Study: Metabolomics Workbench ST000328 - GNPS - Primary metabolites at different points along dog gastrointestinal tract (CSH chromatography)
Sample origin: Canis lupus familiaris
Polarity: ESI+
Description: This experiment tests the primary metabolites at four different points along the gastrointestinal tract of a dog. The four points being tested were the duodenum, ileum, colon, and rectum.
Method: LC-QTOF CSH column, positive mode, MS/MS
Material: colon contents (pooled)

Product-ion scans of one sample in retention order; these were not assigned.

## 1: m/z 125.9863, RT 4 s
#	mass/charge	rel. int.
1	40.969	1000
2	40.996	97
3	62.888	94
4	71.011	94
5	84.020	85
6	84.957	296
7	84.984	175
8	119.962	115

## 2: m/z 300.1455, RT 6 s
#	mass/charge	rel. int.
1	59.031	76
2	72.021	28
3	93.053	82
4	106.060	217
5	108.079	56
6	133.087	218
7	133.119	73
8	151.177	31
9	166.801	28
10	216.017	28
11	221.890	28
12	236.086	83
13	260.895	33
14	264.112	28
15	300.145	1000

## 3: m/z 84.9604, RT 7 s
#	mass/charge	rel. int.
1	40.970	1000
2	43.512	85
3	47.152	80
4	48.044	73
5	62.026	72
6	67.239	73
7	69.437	97
8	78.861	65

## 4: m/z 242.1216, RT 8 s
#	mass/charge	rel. int.
1	43.980	182
2	64.079	120
3	93.072	72
4	105.067	66
5	106.063	1000
6	106.129	60
7	122.085	52
8	144.963	65
9	152.940	52
10	166.024	217
11	196.086	100
12	227.894	65
13	242.118	237

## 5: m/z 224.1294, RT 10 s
#	mass/charge	rel. int.
1	73.065	688
2	77.034	505
3	91.053	1000
4	96.935	410
5	96.963	152
6	122.085	96
7	124.143	86
8	125.059	251
9	127.917	110
10	129.956	107
11	194.769	117
12	196.956	105
13	210.240	95

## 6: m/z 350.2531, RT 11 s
#	mass/charge	rel. int.
1	59.030	281
2	59.064	82
3	87.065	229
4	115.094	1000
5	115.148	95
6	143.082	378
7	152.174	60
8	174.986	67
9	215.942	75
10	226.772	164
11	226.821	60
12	228.812	61
13	265.721	95
14	272.867	61
15	287.334	76
16	318.800	61
17	322.019	66

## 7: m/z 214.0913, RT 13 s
#	mass/charge	rel. int.
1	42.045	481
2	42.064	79
3	43.060	52
4	62.934	145
5	77.035	255
6	77.054	104
7	106.064	1000
8	142.025	42
9	150.045	114

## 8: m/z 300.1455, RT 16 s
#	mass/charge	rel. int.
1	53.950	94
2	69.039	268
3	89.056	806
4	92.045	76
5	93.055	334
6	106.066	744
7	106.106	159
8	118.151	110
9	204.051	133
10	207.036	92
11	213.123	191
12	236.116	77
13	243.199	287
14	264.916	134
15	282.142	195
16	290.065	91
17	300.144	1000

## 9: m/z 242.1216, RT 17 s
#	mass/charge	rel. int.
1	70.051	51
2	83.985	47
3	93.063	90
4	106.063	1000
5	106.142	71
6	117.908	51
7	126.092	54
8	134.093	68
9	138.982	62
10	150.028	91
11	178.061	152
12	178.115	51
13	194.922	51
14	232.215	47
15	233.258	51

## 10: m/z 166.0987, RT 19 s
#	mass/charge	rel. int.
1	84.960	1000
2	109.049	867
3	109.068	499
4	124.096	429
5	124.856	874

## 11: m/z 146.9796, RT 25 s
#	mass/charge	rel. int.
1	64.929	1000
2	74.922	88
3	78.895	215
4	105.954	322
5	127.897	97
6	129.036	87

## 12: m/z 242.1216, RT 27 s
#	mass/charge	rel. int.
1	69.074	51
2	80.074	47
3	106.064	1000
4	121.053	228
5	130.159	262
6	180.040	332
7	180.090	56

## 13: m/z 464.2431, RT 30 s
#	mass/charge	rel. int.
1	134.017	12
2	165.103	13
3	199.024	25
4	209.089	29
5	209.130	17
6	232.274	13
7	236.116	36
8	248.186	18
9	256.090	38
10	261.076	39
11	288.131	42
12	301.100	18
13	311.217	29
14	317.193	25
15	317.237	14
16	391.457	10
17	430.778	10
18	449.158	64
19	460.024	22
20	464.237	1000

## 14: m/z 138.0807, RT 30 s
#	mass/charge	rel. int.
1	42.026	60
2	51.010	11
3	67.055	15
4	77.029	1000
5	77.086	36
6	79.048	22
7	91.044	233
8	91.112	29
9	93.059	230
10	103.048	193
11	105.060	77
12	107.065	30
13	112.862	13
14	117.976	16
15	120.973	11
16	121.051	130
17	123.093	25

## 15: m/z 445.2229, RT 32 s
#	mass/charge	rel. int.
1	72.071	359
2	73.074	16
3	89.098	30
4	115.073	19
5	137.046	303
6	178.046	14
7	179.057	61
8	249.141	27
9	250.130	1000
10	250.274	21
11	251.137	22
12	267.154	658
13	267.284	15
14	445.225	20

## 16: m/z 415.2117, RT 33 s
#	mass/charge	rel. int.
1	55.041	39
2	72.071	525
3	73.073	47
4	89.095	28
5	107.037	221
6	107.095	12
7	123.029	33
8	137.046	234
9	149.046	188
10	150.042	24
11	151.063	11
12	166.063	16
13	179.058	50
14	208.090	28
15	212.145	26
16	219.125	34
17	220.118	1000
18	220.274	16
19	221.125	13
20	221.150	11
21	222.108	13
22	236.114	15
23	236.776	12
24	237.149	284
25	249.142	21
26	250.130	597
27	250.238	29
28	250.847	13
29	251.125	13
30	267.158	482
31	267.226	47
32	267.320	11
33	275.283	12
34	327.097	10
35	343.058	11
36	379.142	19

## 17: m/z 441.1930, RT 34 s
#	mass/charge	rel. int.
1	72.070	17
2	89.098	25
3	106.027	12
4	115.075	29
5	117.026	32
6	145.016	182
7	145.043	49
8	149.051	26
9	177.043	1000
10	177.160	14
11	177.192	11
12	178.043	30
13	248.117	86
14	250.136	10
15	264.270	12
16	265.144	138
17	295.204	32
18	320.171	22

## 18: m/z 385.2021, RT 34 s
#	mass/charge	rel. int.
1	59.050	27
2	72.072	355
3	103.042	17
4	107.040	258
5	121.052	226
6	121.156	11
7	149.052	170
8	160.872	10
9	166.068	35
10	166.098	14
11	178.073	40
12	197.074	55
13	197.144	12
14	219.127	34
15	220.120	1000
16	220.256	31
17	233.106	10
18	237.146	540
19	237.291	17
20	238.154	49
21	238.210	11
22	253.842	11
23	288.696	12
24	298.310	26
25	348.072	13
26	367.156	17

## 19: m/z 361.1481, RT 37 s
#	mass/charge	rel. int.
1	53.036	259
2	109.061	358
3	119.042	243
4	131.076	777
5	131.105	153
6	133.855	197
7	137.088	400
8	167.083	245
9	177.963	144
10	191.118	224
11	193.169	129
12	202.063	611
13	211.975	185
14	236.916	224
15	265.129	124
16	287.037	120
17	297.151	491
18	355.895	130
19	361.147	1000

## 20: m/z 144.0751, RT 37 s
#	mass/charge	rel. int.
1	45.960	69
2	57.030	450
3	89.035	231
4	91.046	303
5	103.046	185
6	103.066	199
7	115.043	280
8	117.053	1000
9	117.135	66
10	126.028	120
11	144.075	653

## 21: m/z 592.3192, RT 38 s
#	mass/charge	rel. int.
1	89.064	24
2	122.060	43
3	124.060	22
4	166.083	63
5	180.098	508
6	181.102	242
7	181.220	24
8	191.136	20
9	191.168	28
10	229.133	19
11	301.156	60
12	301.220	18
13	302.155	150
14	303.167	69
15	303.989	19
16	304.170	71
17	304.271	23
18	305.736	18
19	319.988	27
20	343.164	690
21	343.334	31
22	344.166	833
23	344.285	43
24	394.217	19
25	399.178	47
26	466.224	117
27	466.274	63
28	467.238	244
29	468.240	146
30	469.239	95
31	469.290	19
32	505.087	25
33	529.319	20
34	531.255	20
35	573.181	30
36	592.320	1000

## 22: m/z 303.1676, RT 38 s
#	mass/charge	rel. int.
1	57.066	77
2	59.057	209
3	59.075	49
4	77.036	129
5	81.081	74
6	91.049	318
7	112.986	45
8	121.085	90
9	124.070	469
10	126.088	171
11	133.050	105
12	133.103	44
13	136.065	128
14	136.107	195
15	136.136	54
16	138.090	224
17	151.093	186
18	151.124	57
19	169.035	68
20	180.100	1000
21	180.224	47
22	200.768	57
23	214.102	94
24	215.112	68
25	230.133	54
26	240.165	43
27	243.151	423
28	243.194	72
29	243.233	61
30	285.158	74
31	285.184	69

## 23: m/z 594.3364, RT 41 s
#	mass/charge	rel. int.
1	45.043	61
2	124.070	29
3	134.104	25
4	145.862	16
5	153.090	31
6	167.088	20
7	180.100	1000
8	180.167	42
9	180.224	15
10	181.102	391
11	181.226	20
12	183.161	25
13	264.148	31
14	283.203	21
15	303.171	792
16	303.331	18
17	304.172	798
18	304.292	19
19	304.672	28
20	305.189	17
21	307.138	16
22	307.175	19
23	343.157	58
24	343.192	42
25	344.190	51
26	344.360	19
27	345.177	22
28	346.182	31
29	468.247	103
30	468.337	15
31	469.252	77
32	469.300	22
33	478.563	15
34	481.101	18
35	507.767	17
36	540.290	16

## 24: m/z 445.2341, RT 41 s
#	mass/charge	rel. int.
1	59.062	62
2	59.085	31
3	70.913	16
4	72.079	361
5	89.101	31
6	102.055	35
7	114.090	56
8	115.088	40
9	137.057	426
10	137.106	17
11	137.143	23
12	147.086	33
13	149.808	15
14	166.091	33
15	170.126	39
16	170.170	16
17	177.036	22
18	179.065	113
19	179.124	19
20	207.158	17
21	208.087	27
22	239.143	27
23	250.142	1000
24	250.238	31
25	255.989	18
26	267.170	855
27	267.330	23
28	271.712	24
29	278.224	18
30	322.137	28
31	389.447	27
32	390.725	61
33	405.121	67
34	409.336	19
35	425.508	16
36	445.230	134

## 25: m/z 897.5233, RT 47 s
#	mass/charge	rel. int.
1	292.712	13
2	394.165	20
3	453.262	20
4	461.312	20
5	461.411	10
6	487.326	32
7	489.235	1000
8	489.393	34
9	489.446	27
10	489.504	13
11	490.236	47
12	490.396	19
13	490.562	23
14	490.815	26
15	491.110	12
16	491.216	19
17	491.325	12
18	491.870	13
19	498.303	17
20	589.421	47
21	624.690	12
22	639.231	14
23	729.103	17
24	741.294	15
25	745.516	10
26	792.947	17
27	854.399	13
28	861.532	189
29	861.809	12
30	862.568	14
31	897.528	171

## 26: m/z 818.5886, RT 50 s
#	mass/charge	rel. int.
1	119.087	47
2	119.110	34
3	128.089	28
4	134.102	38
5	145.095	46
6	159.110	97
7	165.146	38
8	187.156	62
9	187.197	25
10	189.167	28
11	213.165	35
12	228.180	23
13	255.177	32
14	255.207	26
15	285.952	50
16	313.216	35
17	337.253	121
18	355.261	946
19	355.368	41
20	356.273	477
21	356.422	31
22	363.740	32
23	364.262	23
24	373.273	1000
25	373.385	108
26	374.277	908
27	374.455	35
28	375.267	33
29	386.822	28
30	391.261	25
31	410.186	85
32	411.248	34
33	413.265	31
34	441.803	22
35	688.944	24
36	801.282	28

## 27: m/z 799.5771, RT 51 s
#	mass/charge	rel. int.
1	59.068	17
2	223.131	38
3	237.124	94
4	256.180	40
5	293.226	56
6	309.255	106
7	310.254	42
8	319.242	55
9	324.766	18
10	337.255	55
11	355.269	352
12	355.389	31
13	365.168	56
14	372.253	45
15	373.274	1000
16	373.414	35
17	374.170	29
18	374.271	68
19	374.321	44
20	375.877	33
21	382.458	35
22	391.285	704
23	392.287	369
24	409.184	166
25	412.247	39
26	413.252	26
27	428.408	18
28	463.762	18
29	499.142	30
30	516.686	21
31	537.203	26
32	548.913	18
33	555.568	18
34	673.949	19
35	681.409	18
36	713.168	18

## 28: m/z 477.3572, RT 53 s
#	mass/charge	rel. int.
1	69.040	49
2	71.044	54
3	81.071	126
4	96.083	156
5	96.116	60
6	97.095	89
7	107.083	179
8	109.099	152
9	123.114	298
10	132.008	46
11	146.979	53
12	147.086	261
13	149.096	61
14	149.130	262
15	153.134	123
16	157.098	154
17	163.101	89
18	165.087	1000
19	165.145	48
20	177.081	82
21	179.070	393
22	197.082	46
23	203.104	181
24	205.213	55
25	207.227	76
26	211.144	118
27	217.127	153
28	217.827	48
29	243.787	56
30	255.204	62
31	279.159	55
32	312.082	54
33	395.261	63
34	421.301	45
35	436.249	119
36	470.029	54

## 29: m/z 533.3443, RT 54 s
#	mass/charge	rel. int.
1	45.058	23
2	87.043	44
3	87.069	23
4	121.095	137
5	121.122	45
6	173.093	31
7	173.112	24
8	224.938	25
9	244.093	94
10	269.131	42
11	321.277	37
12	323.257	23
13	367.668	30
14	401.123	98
15	403.087	60
16	405.478	25
17	447.081	24
18	461.266	23
19	473.123	22
20	484.891	33
21	515.318	75
22	533.345	1000

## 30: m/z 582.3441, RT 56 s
#	mass/charge	rel. int.
1	52.066	84
2	59.059	93
3	93.068	101
4	105.068	87
5	140.864	55
6	146.058	619
7	146.096	114
8	159.118	244
9	162.805	65
10	165.093	51
11	174.054	952
12	174.143	65
13	192.063	927
14	192.132	51
15	193.158	50
16	197.860	83
17	222.061	138
18	233.150	66
19	243.106	52
20	248.167	156
21	271.066	48
22	289.166	49
23	297.142	50
24	299.197	87
25	319.235	114
26	355.256	1000
27	356.801	55
28	374.861	62
29	383.821	50
30	427.360	120
31	459.332	114
32	470.148	111
33	494.817	56
34	546.355	390
35	556.339	73
36	561.042	84

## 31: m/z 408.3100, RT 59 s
#	mass/charge	rel. int.
1	105.073	45
2	121.061	33
3	121.103	91
4	133.099	33
5	137.091	37
6	145.106	73
7	147.117	43
8	149.131	32
9	153.093	32
10	157.099	80
11	159.115	79
12	161.127	28
13	163.141	31
14	173.134	50
15	179.115	36
16	197.140	52
17	211.143	39
18	213.164	131
19	221.151	34
20	227.178	73
21	241.159	39
22	241.197	102
23	261.193	41
24	267.207	36
25	285.222	51
26	295.217	28
27	297.082	44
28	299.203	27
29	303.233	29
30	319.246	138
31	337.249	513
32	338.248	54
33	355.264	1000
34	356.273	36
35	373.277	133
36	373.332	31

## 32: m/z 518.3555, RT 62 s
#	mass/charge	rel. int.
1	46.935	15
2	80.110	14
3	90.022	21
4	101.935	14
5	126.911	14
6	157.846	18
7	204.072	15
8	232.285	19
9	258.098	24
10	292.960	17
11	311.864	36
12	331.259	28
13	361.242	14
14	393.929	22
15	431.249	173
16	465.116	50
17	466.958	14
18	476.369	34
19	491.373	14
20	491.717	15
21	500.278	14
22	500.347	68
23	507.754	15
24	511.125	15
25	514.025	18
26	518.357	1000

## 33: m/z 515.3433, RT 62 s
#	mass/charge	rel. int.
1	80.923	30
2	80.944	35
3	93.029	79
4	93.052	24
5	94.983	39
6	95.080	35
7	121.060	94
8	124.033	103
9	132.167	26
10	133.924	25
11	147.923	26
12	202.021	130
13	205.161	65
14	217.260	28
15	251.151	36
16	312.971	24
17	323.261	45
18	374.761	31
19	405.765	29
20	441.256	157
21	457.309	34
22	487.346	49
23	492.992	34
24	497.322	80
25	498.839	28
26	509.996	24
27	515.350	1000

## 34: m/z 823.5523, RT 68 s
#	mass/charge	rel. int.
1	102.080	16
2	179.166	18
3	239.884	16
4	261.292	16
5	280.288	18
6	328.822	17
7	356.421	16
8	387.002	28
9	396.975	16
10	415.295	86
11	426.683	16
12	431.268	1000
13	431.397	53
14	431.967	19
15	432.271	133
16	432.357	21
17	496.906	29
18	509.503	18
19	529.309	22
20	529.368	19
21	549.351	25
22	627.378	38
23	627.891	52
24	742.362	31
25	813.111	17
26	818.551	27
27	819.084	19
28	823.543	351

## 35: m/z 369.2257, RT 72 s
#	mass/charge	rel. int.
1	45.013	52
2	51.913	39
3	54.032	33
4	74.038	38
5	86.024	39
6	129.062	39
7	141.833	33
8	147.010	51
9	159.814	48
10	191.822	33
11	203.123	42
12	209.162	131
13	315.160	54
14	318.770	42
15	320.855	48
16	324.317	160
17	333.278	63
18	345.916	33
19	364.897	36
20	369.227	1000

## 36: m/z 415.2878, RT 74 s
#	mass/charge	rel. int.
1	59.063	208
2	73.078	344
3	109.101	132
4	133.110	83
5	135.108	76
6	139.083	159
7	145.096	157
8	149.105	145
9	157.095	115
10	157.117	101
11	165.094	1000
12	173.803	106
13	177.123	87
14	177.148	95
15	179.109	171
16	189.111	106
17	199.108	149
18	199.148	185
19	199.188	97
20	203.139	123
21	205.115	235
22	215.176	88
23	219.130	161
24	220.131	164
25	223.150	66
26	225.129	128
27	231.201	88
28	243.965	98
29	267.168	81
30	269.207	88
31	330.328	62
32	355.188	109
33	369.239	88
34	383.969	72
35	384.127	68
36	397.329	102

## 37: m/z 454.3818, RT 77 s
#	mass/charge	rel. int.
1	83.083	88
2	109.103	68
3	121.064	32
4	122.103	96
5	133.114	32
6	145.098	45
7	159.123	31
8	175.151	69
9	175.191	43
10	198.072	45
11	210.163	25
12	213.163	54
13	220.174	22
14	227.179	96
15	227.207	77
16	227.885	34
17	245.144	48
18	255.205	90
19	255.264	22
20	269.182	90
21	303.274	23
22	313.732	21
23	322.283	49
24	343.672	21
25	364.266	91
26	364.360	22
27	365.283	109
28	372.299	48
29	383.331	1000
30	383.463	36
31	394.280	29
32	401.348	199
33	411.320	60

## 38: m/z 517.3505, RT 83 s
#	mass/charge	rel. int.
1	59.059	134
2	107.078	78
3	107.115	25
4	130.839	28
5	132.174	33
6	183.016	26
7	190.929	62
8	199.987	124
9	200.153	29
10	280.089	69
11	286.340	33
12	352.843	33
13	363.363	31
14	373.131	51
15	373.184	26
16	420.477	31
17	446.703	28
18	490.305	36
19	499.361	49
20	513.245	31
21	517.351	1000

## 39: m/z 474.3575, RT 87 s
#	mass/charge	rel. int.
1	72.955	143
2	81.075	1000
3	85.027	286
4	85.067	178
5	91.056	157
6	91.899	276
7	93.064	548
8	103.992	143
9	105.073	253
10	109.066	425
11	131.093	168
12	145.096	149
13	161.137	193
14	169.089	151
15	175.149	230
16	221.753	143
17	237.965	179
18	253.059	680
19	293.176	188
20	314.141	143
21	326.723	148
22	341.401	155
23	354.275	213
24	356.844	190
25	391.357	427
26	400.341	964
27	430.118	155
28	456.326	437

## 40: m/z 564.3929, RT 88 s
#	mass/charge	rel. int.
1	40.042	27
2	48.000	18
3	126.006	22
4	127.922	18
5	137.072	39
6	140.082	101
7	140.129	27
8	146.037	34
9	157.111	63
10	190.940	21
11	197.094	54
12	233.096	133
13	233.143	20
14	273.143	33
15	275.195	22
16	275.729	36
17	292.133	21
18	378.127	18
19	410.761	21
20	412.144	20
21	544.669	26
22	546.345	110
23	547.361	205
24	564.396	1000
